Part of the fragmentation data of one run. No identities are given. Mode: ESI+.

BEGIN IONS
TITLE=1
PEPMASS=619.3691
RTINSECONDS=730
139.104 163
206.876 140
209.115 137
218.917 165
226.007 133
256.907 133
311.333 135
321.271 196
330.027 140
345.014 135
383.295 156
392.314 168
436.994 189
488.976 133
573.365 168
616.581 321
617.396 147
619.371 999
END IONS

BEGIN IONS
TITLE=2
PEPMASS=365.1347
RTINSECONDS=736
80.951 946
93.074 697
123.042 657
125.139 776
149.986 749
159.904 631
184.171 657
184.882 513
190.206 539
191.186 999
198.102 697
222.933 644
304.975 710
307.197 526
350.797 605
363.161 526
363.233 657
363.271 802
END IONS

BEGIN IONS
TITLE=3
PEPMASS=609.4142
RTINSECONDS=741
87.046 116
90.977 118
134.022 127
186.216 143
194.002 104
226.967 104
252.902 104
300.831 106
306.080 137
310.923 118
311.288 127
330.880 135
336.120 108
336.982 108
373.120 116
423.196 104
606.392 170
609.417 999
END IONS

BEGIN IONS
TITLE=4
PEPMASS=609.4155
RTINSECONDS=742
206.928 174
213.011 174
231.984 172
245.117 160
282.279 160
302.011 155
305.062 163
310.320 244
369.201 160
370.203 163
410.973 160
473.236 169
473.280 158
588.401 177
606.402 202
607.387 180
607.520 180
609.414 999
END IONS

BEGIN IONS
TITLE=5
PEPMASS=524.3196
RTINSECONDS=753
87.048 228
106.039 173
134.015 178
158.968 222
233.959 178
259.133 283
272.977 189
286.985 209
293.201 200
303.149 192
325.127 170
336.982 192
415.442 162
483.287 176
521.123 159
522.300 176
522.591 999
524.321 170
END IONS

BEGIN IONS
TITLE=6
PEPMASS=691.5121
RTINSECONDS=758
169.053 118
201.091 111
214.135 121
216.926 171
226.953 182
242.080 106
310.871 113
337.147 113
352.895 114
465.242 190
523.427 102
573.411 113
579.390 133
661.460 123
689.084 106
689.442 225
689.498 317
691.514 999
END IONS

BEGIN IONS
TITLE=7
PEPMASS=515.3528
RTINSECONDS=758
90.981 270
123.040 142
174.050 163
176.067 147
185.986 140
186.892 170
226.961 186
229.231 163
241.054 140
247.263 211
257.271 219
284.268 147
472.212 158
501.286 173
512.517 160
513.334 224
513.498 193
515.353 999
END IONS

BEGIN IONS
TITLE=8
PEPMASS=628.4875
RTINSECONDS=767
87.044 44
136.119 60
218.912 52
226.954 46
240.144 52
316.199 57
357.159 52
368.183 76
371.152 65
390.316 44
452.330 59
482.426 49
560.500 999
561.298 50
561.500 566
562.515 149
564.581 44
626.570 47
END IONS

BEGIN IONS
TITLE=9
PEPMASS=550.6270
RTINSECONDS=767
129.052 145
135.103 142
172.033 147
211.213 119
226.952 131
259.110 131
263.087 131
289.976 117
324.002 119
356.149 114
383.882 124
400.199 117
404.242 133
417.238 121
530.339 121
533.034 126
548.212 140
550.623 999
END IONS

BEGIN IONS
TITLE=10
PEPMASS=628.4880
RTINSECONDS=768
113.062 80
151.012 74
158.960 181
177.107 65
213.005 79
242.286 67
270.973 72
296.290 66
405.302 66
421.231 65
449.178 67
483.352 79
540.707 67
560.499 999
561.502 651
562.510 90
563.507 70
626.404 65
END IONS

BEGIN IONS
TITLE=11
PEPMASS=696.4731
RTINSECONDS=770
134.997 102
135.115 107
183.104 119
200.116 107
226.946 107
229.146 111
268.883 122
431.067 109
542.484 115
560.498 999
561.502 547
562.503 172
649.411 102
669.916 102
692.379 109
692.519 128
693.529 109
694.531 100
END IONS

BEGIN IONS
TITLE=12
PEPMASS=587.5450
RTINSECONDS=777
80.949 142
148.984 139
173.109 179
178.993 137
200.862 128
216.919 172
222.974 128
245.042 151
245.104 130
298.264 135
308.907 151
315.190 163
316.189 130
339.149 158
368.186 139
469.176 186
496.300 172
587.545 999
END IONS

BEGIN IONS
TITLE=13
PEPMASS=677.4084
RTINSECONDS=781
133.087 154
168.940 195
176.062 168
210.884 157
218.918 163
239.738 207
252.877 216
298.295 189
315.998 213
331.235 168
349.114 201
349.166 165
372.165 168
511.494 165
537.397 375
538.416 204
564.030 165
677.405 999
END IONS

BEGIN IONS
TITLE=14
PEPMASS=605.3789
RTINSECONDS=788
143.018 83
200.952 99
226.955 64
285.821 66
301.003 94
305.055 81
332.096 77
360.205 71
403.307 88
476.329 70
537.392 999
538.270 74
538.400 412
539.393 157
540.380 71
583.373 75
603.409 194
603.522 81
END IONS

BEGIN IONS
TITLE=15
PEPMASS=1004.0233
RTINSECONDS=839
143.044 90
181.084 85
182.105 94
222.968 85
224.059 83
462.850 104
484.051 89
500.293 102
785.441 100
868.398 94
882.147 85
886.682 109
921.895 87
925.362 85
943.678 102
943.989 999
944.998 364
946.013 132
END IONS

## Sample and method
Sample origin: Mus musculus
MS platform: maXis
Preparation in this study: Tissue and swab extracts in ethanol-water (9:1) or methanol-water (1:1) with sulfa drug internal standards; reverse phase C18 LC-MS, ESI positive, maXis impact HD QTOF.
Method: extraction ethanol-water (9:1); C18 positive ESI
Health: healthy
Genotype: germ free
Extract: ethanol-water (9:1)
Sex: female
Project: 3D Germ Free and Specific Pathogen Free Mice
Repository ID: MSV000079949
